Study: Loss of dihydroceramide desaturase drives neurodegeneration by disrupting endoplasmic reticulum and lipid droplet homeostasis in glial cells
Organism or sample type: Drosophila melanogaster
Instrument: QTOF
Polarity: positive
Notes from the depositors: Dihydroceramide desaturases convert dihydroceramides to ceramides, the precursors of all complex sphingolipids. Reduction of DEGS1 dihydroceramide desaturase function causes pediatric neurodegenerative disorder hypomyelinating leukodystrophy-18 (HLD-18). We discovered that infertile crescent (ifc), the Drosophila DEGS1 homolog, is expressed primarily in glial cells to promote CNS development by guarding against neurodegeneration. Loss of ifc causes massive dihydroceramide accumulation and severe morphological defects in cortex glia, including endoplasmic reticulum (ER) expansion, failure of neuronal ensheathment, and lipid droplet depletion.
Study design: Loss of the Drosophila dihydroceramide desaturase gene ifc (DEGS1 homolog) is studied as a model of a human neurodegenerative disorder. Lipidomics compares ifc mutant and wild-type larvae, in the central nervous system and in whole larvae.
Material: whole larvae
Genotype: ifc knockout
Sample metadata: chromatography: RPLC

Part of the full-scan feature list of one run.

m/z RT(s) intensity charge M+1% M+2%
227.207 116 1.3e3 - - -
313.163 116 7.8e3 1 16 -
329.137 116 7.4e3 1 17 -
308.208 116 5.6e3 - - -
453.296 116 1.3e3 - - -
324.229 116 1.3e3 - - -
291.181 117 4.3e3 1 26 -
217.998 117 2.7e3 - - -
173.081 117 1.8e3 - - -
273.169 117 1.5e3 - - -
131.070 118 3.0e3 - - -
189.113 118 2.3e3 - - -
219.996 118 1.4e3 - - -
440.322 119 3.6e3 1 27 -
368.265 119 3.0e3 - - -
442.337 120 5.5e3 1 32 14
261.110 120 4.0e3 - - -
163.076 120 2.7e3 - - -
239.123 120 2.0e3 - - -
158.087 120 1.7e3 - - -
228.196 120 1.6e3 - - -
295.147 120 1.4e3 2 42 -
232.227 121 2.0e3 - - -
233.172 121 1.9e3 - - -
456.331 121 2.2e3 1 40 -
517.363 122 3.3e3 - - -
279.218 122 1.9e3 - - -
518.366 122 1.8e3 - - -
301.199 123 2.2e3 - - -
293.108 123 1.3e3 - - -
542.249 124 2.9e3 1 36 -
476.227 124 2.3e3 1 43 -
267.121 124 9.4e3 1 21 8
446.242 124 8.1e3 - - -
409.161 124 7.1e3 1 29 -
330.263 124 3.5e3 1 20 -
447.252 124 2.2e3 - - -
111.088 124 2.2e3 - - -
448.234 124 1.8e3 1 30 -
129.054 124 1.5e3 - - -
